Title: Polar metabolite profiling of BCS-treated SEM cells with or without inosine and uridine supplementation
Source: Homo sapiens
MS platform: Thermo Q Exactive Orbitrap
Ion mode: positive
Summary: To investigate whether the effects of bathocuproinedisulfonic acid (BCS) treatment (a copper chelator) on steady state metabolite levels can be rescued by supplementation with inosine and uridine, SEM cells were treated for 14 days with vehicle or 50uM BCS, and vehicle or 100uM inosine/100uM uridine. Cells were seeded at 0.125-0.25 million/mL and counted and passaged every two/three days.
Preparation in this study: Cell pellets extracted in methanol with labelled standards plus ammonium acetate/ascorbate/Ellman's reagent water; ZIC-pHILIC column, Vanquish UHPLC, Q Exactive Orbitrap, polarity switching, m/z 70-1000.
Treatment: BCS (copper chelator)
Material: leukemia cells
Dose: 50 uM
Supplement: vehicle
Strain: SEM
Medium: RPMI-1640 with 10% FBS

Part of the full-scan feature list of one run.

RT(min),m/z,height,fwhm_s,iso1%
8.78,376.026,2.1e5,16,-
8.78,620.435,2.0e5,64,-
8.78,438.095,2.0e5,21,-
8.78,190.047,1.4e5,8,-
8.78,202.180,1.3e5,33,-
8.78,221.003,1.3e5,15,-
8.78,179.064,1.3e5,31,-
8.78,278.063,1.3e5,13,-
8.78,344.227,1.1e5,16,-
8.78,184.117,1.0e5,8,-
8.80,92.046,3.8e5,25,-
8.80,310.112,2.4e5,16,-
8.80,444.331,1.9e5,70,-
8.80,113.071,1.7e5,13,-
8.80,283.078,1.6e5,97,-
8.80,281.139,1.6e5,120,-
8.80,394.352,1.4e5,76,-
8.80,951.041,1.3e5,5,-
8.80,199.144,1.3e5,21,-
8.80,123.092,1.1e5,36,-
8.80,774.633,1.0e5,21,-
8.80,71.939,9.0e4,10,-
8.82,345.034,3.6e5,9,-
8.82,263.054,2.2e5,36,-
8.82,306.058,1.9e5,8,-
8.82,250.998,1.8e5,17,-
8.82,154.050,1.6e5,18,-
8.82,125.090,1.5e5,47,-
8.82,382.097,1.5e5,12,-
8.82,155.010,1.5e5,14,-
8.82,407.081,1.4e5,6,-
8.82,570.129,1.4e5,13,-
8.82,138.054,1.1e5,12,-
8.82,350.326,1.1e5,12,-
8.84,584.145,8.1e5,16,-
8.84,321.092,2.8e5,17,-
8.84,762.593,2.8e5,59,-
8.84,448.048,2.7e5,12,-
8.84,357.038,2.5e5,15,-
8.84,378.069,1.6e5,16,-
8.84,184.052,1.5e5,18,-
8.84,950.820,1.4e5,7,-
8.84,814.630,1.3e5,36,-
8.84,283.175,1.3e5,31,-
8.84,149.067,1.2e5,13,-
8.84,772.617,8.9e4,8,-
8.86,454.119,6.7e5,23,24
8.86,130.054,2.5e5,29,-
8.86,321.045,2.5e5,18,-
8.86,264.047,2.2e5,32,-
8.86,732.552,2.2e5,53,-
8.86,300.201,1.7e5,20,-
8.86,311.068,1.5e5,6,-
8.86,256.175,1.3e5,25,-
8.86,272.980,1.2e5,12,-
8.86,265.111,1.1e5,20,-
8.86,124.039,1.0e5,14,-
8.86,214.071,9.7e4,7,-
8.86,464.092,8.7e4,12,-
8.88,250.092,8.2e5,37,-
8.88,542.136,1.8e5,12,-
8.88,364.072,1.5e5,12,-
8.88,297.134,1.5e5,57,-
8.88,169.086,7.4e4,15,-
8.89,261.060,5.2e5,54,-
8.89,489.114,4.2e5,14,-
8.89,409.077,4.0e5,15,-
8.89,475.048,3.6e5,12,-
8.89,298.039,3.5e5,30,-
8.89,585.149,2.1e5,14,-
8.89,379.020,1.6e5,9,-
8.89,784.582,1.1e5,20,-
8.89,398.082,1.0e5,8,-
8.89,384.295,8.8e4,12,-
8.91,461.358,8.0e5,264,-
8.91,787.602,5.0e5,69,-
8.91,279.071,4.9e5,45,-
8.91,463.088,3.7e5,23,-
8.91,790.621,1.8e5,59,-
8.91,462.092,1.5e5,16,-
8.91,813.682,1.2e5,68,-
8.91,512.125,1.0e5,10,-
8.91,264.054,8.6e4,14,-
8.93,276.118,3.6e5,29,-
8.93,336.140,2.6e5,17,-
8.93,270.102,2.5e5,98,-
8.93,263.002,2.1e5,17,-
8.93,138.091,1.2e5,6,-
8.93,190.050,9.9e4,7,-
8.93,353.324,9.8e4,16,-
8.93,747.607,9.5e4,14,-
8.95,329.048,2.5e5,42,-
8.95,275.135,1.9e5,15,-
8.95,147.092,1.5e5,109,-
8.95,129.102,1.4e5,58,-
8.95,314.146,1.2e5,33,-
8.95,458.307,1.0e5,9,-
8.95,168.069,9.2e4,24,-
8.95,118.065,7.5e4,13,-
8.97,184.005,6.0e5,6,-
8.97,302.086,2.8e5,15,-
8.97,194.085,1.8e5,191,-
8.97,134.081,1.3e5,14,-
8.97,428.384,1.1e5,13,-
8.99,205.082,4.1e5,23,-
8.99,331.065,2.4e5,27,-
8.99,163.148,1.2e5,7,-
8.99,353.047,1.1e5,13,-
8.99,491.032,1.1e5,10,-
9.01,429.040,6.6e5,25,-
9.01,138.055,4.2e5,8,-
9.01,664.460,2.3e5,133,-
9.01,164.067,1.4e5,33,-
9.01,315.058,1.0e5,8,-
9.01,71.939,9.9e4,8,-
9.01,213.160,9.2e4,22,-
9.01,486.126,8.8e4,7,-
9.01,302.243,8.6e4,14,-
9.03,238.092,1.6e5,13,-
9.03,610.092,1.3e5,16,-
9.03,412.389,1.3e5,29,-
9.03,216.196,1.0e5,13,-
9.03,156.077,9.2e4,13,-
9.03,412.108,8.7e4,13,-
9.05,212.043,2.3e5,17,-
9.05,416.001,1.5e5,32,-
9.05,507.079,1.4e5,38,-
9.05,350.088,1.3e5,9,-
9.05,270.148,1.3e5,30,-
9.05,155.107,1.2e5,18,-
9.05,358.367,1.2e5,27,-
9.07,450.018,4.5e5,29,-
9.07,308.097,2.5e5,23,-
9.07,430.041,1.7e5,21,-
9.07,297.067,1.6e5,21,-
9.07,97.028,1.4e5,25,-
9.09,335.058,7.5e5,24,20
9.09,625.114,2.6e5,17,-
9.09,344.227,1.3e5,14,-
9.09,320.108,1.2e5,16,-
9.09,277.199,1.1e5,13,-
9.09,184.096,8.8e4,15,-
9.09,254.084,6.7e4,7,-
9.11,260.053,3.2e5,15,-
9.11,90.091,2.6e5,114,-
9.11,340.027,2.3e5,17,-
9.11,405.009,2.0e5,16,-
9.11,168.065,1.9e5,29,-
9.11,602.156,1.2e5,12,-
9.11,150.112,1.1e5,21,-
9.11,221.066,1.1e5,13,-
9.11,273.119,8.9e4,7,-
9.11,128.143,7.2e4,8,-
9.13,138.055,8.7e5,15,-
9.13,184.007,7.0e5,12,-
9.13,609.092,5.9e5,16,-
9.13,630.070,5.8e5,15,-
9.13,323.060,2.0e5,31,-
9.13,652.051,1.5e5,15,-
9.13,71.939,1.2e5,75,-
9.13,202.071,1.1e5,14,-
9.13,681.482,1.0e5,7,-
9.13,297.100,7.2e4,10,-
9.14,615.153,3.7e5,14,-
9.14,433.331,9.5e4,20,-
9.16,412.089,4.4e5,21,-
9.16,148.055,3.4e5,27,-
9.16,285.094,3.2e5,142,-
9.16,229.199,2.9e5,203,-
9.16,86.096,2.7e5,24,-
9.16,380.167,2.7e5,59,-
9.16,460.203,2.7e5,74,-
9.16,125.076,2.4e5,49,-
9.16,148.055,2.3e5,14,-
9.16,166.064,1.7e5,23,-
9.16,320.060,1.6e5,29,-
9.16,422.035,1.5e5,12,-
9.16,290.268,1.2e5,38,-
9.16,167.082,8.5e4,6,-
9.18,255.064,3.3e5,14,-
9.18,324.058,2.6e5,13,-
9.18,746.604,2.4e5,28,-
9.18,364.056,1.9e5,38,-
9.18,329.005,1.8e5,191,-
9.18,488.124,1.6e5,30,-
9.18,392.118,1.4e5,22,-
9.18,114.055,1.2e5,50,-
9.18,445.382,1.1e5,18,-
9.18,163.133,1.0e5,8,-
9.20,178.123,3.0e5,180,-
9.20,417.044,2.4e5,28,-
9.20,173.201,2.2e5,282,-
9.20,198.149,1.7e5,164,-
9.20,120.044,1.2e5,85,-
9.20,95.060,8.9e4,9,-
9.22,296.131,6.8e5,194,-
9.22,271.044,3.0e5,30,-
9.22,703.573,2.1e5,52,-
9.22,126.055,1.8e5,36,-
9.22,351.092,1.7e5,12,-
9.22,347.097,1.6e5,22,-
9.22,321.079,1.6e5,44,-
9.22,359.101,1.5e5,36,-
9.22,758.567,1.3e5,73,-
9.22,214.099,1.1e5,13,-
9.22,280.162,1.0e5,27,-
9.22,237.169,9.1e4,22,-
9.24,129.018,8.3e5,24,-
9.24,366.072,4.9e5,22,-
9.24,294.101,4.4e5,16,-
9.24,424.089,2.5e5,18,-
9.24,277.055,2.2e5,32,-
9.24,377.166,2.0e5,46,-
9.24,426.124,1.9e5,43,-
9.24,255.047,1.6e5,10,-
9.24,147.029,1.4e5,34,-
9.24,415.084,1.3e5,16,-
9.24,774.634,1.1e5,10,-
9.24,218.066,1.1e5,14,-
9.24,325.095,1.1e5,8,-
9.26,365.105,3.3e5,29,-
9.26,178.071,2.0e5,45,-
9.26,235.056,1.9e5,22,-
9.26,74.060,1.4e5,129,-
9.26,306.082,1.4e5,7,-
9.26,308.069,1.4e5,37,-
9.26,193.159,1.3e5,181,-
9.26,274.092,1.3e5,13,-
9.26,225.080,1.3e5,30,-
9.26,207.061,1.1e5,31,-
9.26,414.123,8.7e4,14,-
9.28,128.034,6.9e5,22,-
9.28,336.326,3.0e5,174,-
9.28,444.134,1.9e5,39,-
9.28,277.139,1.6e5,9,-
9.28,173.056,1.6e5,23,-
9.28,583.092,1.5e5,17,-
9.28,312.114,1.5e5,55,-
9.28,154.050,1.4e5,89,-
9.28,380.118,1.4e5,25,-
9.28,436.108,1.3e5,37,-
9.28,197.045,1.3e5,23,-
9.28,111.008,1.3e5,24,-
9.28,162.040,1.2e5,8,-
9.28,407.081,1.1e5,28,-
9.28,410.129,1.0e5,24,-
9.28,284.097,9.6e4,15,-
9.28,118.050,9.1e4,10,-
9.30,324.092,7.6e5,25,-
9.30,325.076,7.6e5,24,-
9.30,208.045,6.6e5,24,-
9.30,215.055,4.9e5,16,-
9.30,206.066,4.0e5,29,-
9.30,249.000,4.0e5,15,-
9.30,235.092,3.6e5,16,-
9.30,490.140,3.3e5,20,-
9.30,193.034,3.0e5,15,-
9.30,164.055,2.9e5,24,-
9.30,427.087,2.8e5,17,-
9.30,757.087,2.6e5,14,-
9.30,187.071,2.4e5,16,-
9.30,227.183,2.4e5,199,-
9.30,170.096,1.7e5,46,-
9.30,473.032,1.6e5,18,-
9.30,208.169,1.4e5,145,-
9.30,449.013,1.1e5,13,-
9.30,110.024,1.1e5,15,-
9.30,130.090,9.5e4,5,-
9.32,307.065,8.0e5,37,-
9.32,215.016,7.4e5,15,-
9.32,146.045,6.8e5,24,-
9.32,132.029,5.6e5,20,-
9.32,349.054,5.0e5,13,-
9.32,190.034,4.7e5,20,-
9.32,381.042,3.7e5,23,-
9.32,215.066,3.3e5,21,-
9.32,137.046,2.7e5,16,-
9.32,113.023,2.6e5,21,-
9.32,243.050,2.5e5,46,-
9.32,184.004,2.2e5,7,-
9.32,442.118,2.1e5,54,-
9.32,451.119,1.9e5,20,-
9.32,219.057,1.7e5,127,-
9.32,197.006,1.6e5,9,-
9.32,722.508,1.4e5,105,-
9.32,126.019,1.3e5,21,-
9.32,184.046,1.3e5,27,-
9.32,182.081,1.2e5,56,-
9.32,411.076,8.3e4,8,-
9.34,157.013,7.2e5,16,-
9.34,451.050,5.4e5,18,-
9.34,184.141,5.3e5,9,-
9.34,433.039,5.1e5,18,-
9.34,348.070,4.6e5,29,-
9.34,211.045,4.2e5,13,-
9.34,245.065,4.0e5,28,-
9.34,225.072,3.3e5,25,-
9.34,314.107,3.2e5,43,-
9.34,403.305,2.4e5,166,-
9.34,663.453,2.4e5,115,-
9.34,234.061,2.0e5,32,-
9.34,255.008,1.9e5,35,-
9.34,144.029,1.6e5,38,-
9.34,432.042,1.4e5,17,-
9.34,708.487,1.4e5,27,-
9.34,72.044,1.3e5,22,-
9.34,734.568,1.3e5,65,-
9.34,200.164,1.2e5,189,-
9.34,201.039,1.2e5,15,-
9.34,314.146,1.1e5,87,-
9.34,256.175,9.8e4,155,-
9.36,263.076,7.8e5,29,-
9.36,446.094,7.4e5,18,-
9.36,275.087,6.4e5,21,-
9.36,175.024,5.5e5,14,-
9.36,472.129,4.5e5,28,-
9.36,216.050,3.5e5,15,-
9.36,442.099,3.2e5,43,-
9.36,291.082,2.8e5,18,-
9.36,532.115,2.5e5,9,-
9.36,266.087,1.9e5,36,-
9.36,198.185,1.9e5,66,-
9.36,279.090,1.7e5,22,-
9.36,445.098,1.6e5,21,-
9.36,462.054,1.2e5,15,-
9.36,159.029,1.2e5,32,-
9.36,248.042,1.1e5,8,-
9.36,285.058,1.1e5,42,-
9.36,123.080,9.7e4,95,-
9.38,248.076,5.4e5,16,-
9.38,86.060,2.4e5,57,-
9.38,353.107,1.8e5,40,-
9.38,251.041,1.7e5,15,-
9.38,351.092,1.6e5,15,-
9.38,100.039,1.5e5,21,-
9.38,227.055,1.4e5,15,-
9.38,142.026,1.4e5,12,-
9.38,450.053,1.3e5,13,-
9.38,449.090,1.2e5,52,-
9.38,526.432,1.1e5,6,-
9.38,256.043,9.9e4,6,-
9.38,312.126,8.6e4,10,-
9.39,112.039,7.5e5,57,-
9.39,288.071,2.3e5,19,-
9.39,197.056,1.5e5,15,-
9.39,367.072,1.3e5,31,-
9.39,213.160,1.1e5,6,-
9.41,425.054,3.0e5,15,-
9.41,373.074,1.5e5,55,-
9.41,460.110,1.5e5,56,-
9.41,449.034,1.5e5,13,-
9.41,361.076,1.4e5,30,-
9.41,189.039,1.4e5,21,-
9.41,350.071,1.3e5,36,-
9.41,218.066,1.1e5,55,-
9.41,227.059,9.6e4,9,-
9.41,310.076,8.3e4,9,-
9.43,204.050,5.0e5,14,-
9.43,262.103,2.9e5,25,-
9.43,391.086,1.9e5,36,-
9.43,194.054,1.7e5,22,-
9.43,187.021,1.7e5,14,-
9.43,415.028,1.6e5,14,-
9.43,524.106,1.4e5,30,-
9.43,422.337,1.1e5,72,-
9.43,290.269,1.1e5,124,-
9.43,172.060,8.5e4,12,-
9.45,335.097,2.8e5,32,-
9.45,477.085,2.5e5,64,-
9.45,314.074,2.1e5,14,-
9.45,318.081,9.8e4,15,-
9.45,188.128,9.3e4,12,-
9.45,168.069,9.0e4,12,-
9.47,246.985,4.3e5,14,-
9.47,721.506,2.2e5,193,-
9.47,444.079,2.0e5,13,-
9.47,170.117,1.9e5,141,-
9.47,172.024,1.2e5,22,-
9.47,338.091,1.1e5,16,-
9.47,164.128,1.1e5,31,-
9.47,150.113,9.4e4,36,-
9.47,158.045,8.8e4,17,-
9.47,172.116,8.2e4,49,-
9.47,216.196,7.6e4,19,-
9.49,340.087,7.2e5,30,-
9.49,232.081,6.7e5,25,-
9.49,221.077,6.6e5,14,-
9.49,251.087,3.9e5,6,-
9.49,276.071,3.5e5,29,-
9.49,352.320,3.0e5,185,-
9.49,385.061,2.6e5,16,-
9.49,211.169,1.8e5,95,-
9.49,548.504,8.9e4,38,-
9.51,236.076,3.6e5,21,-
9.51,264.071,2.6e5,43,-
9.51,131.162,2.4e5,104,-
9.51,202.071,1.4e5,16,-
9.51,514.121,8.3e4,15,-
9.53,209.003,1.5e5,14,-
9.53,429.063,1.2e5,15,-
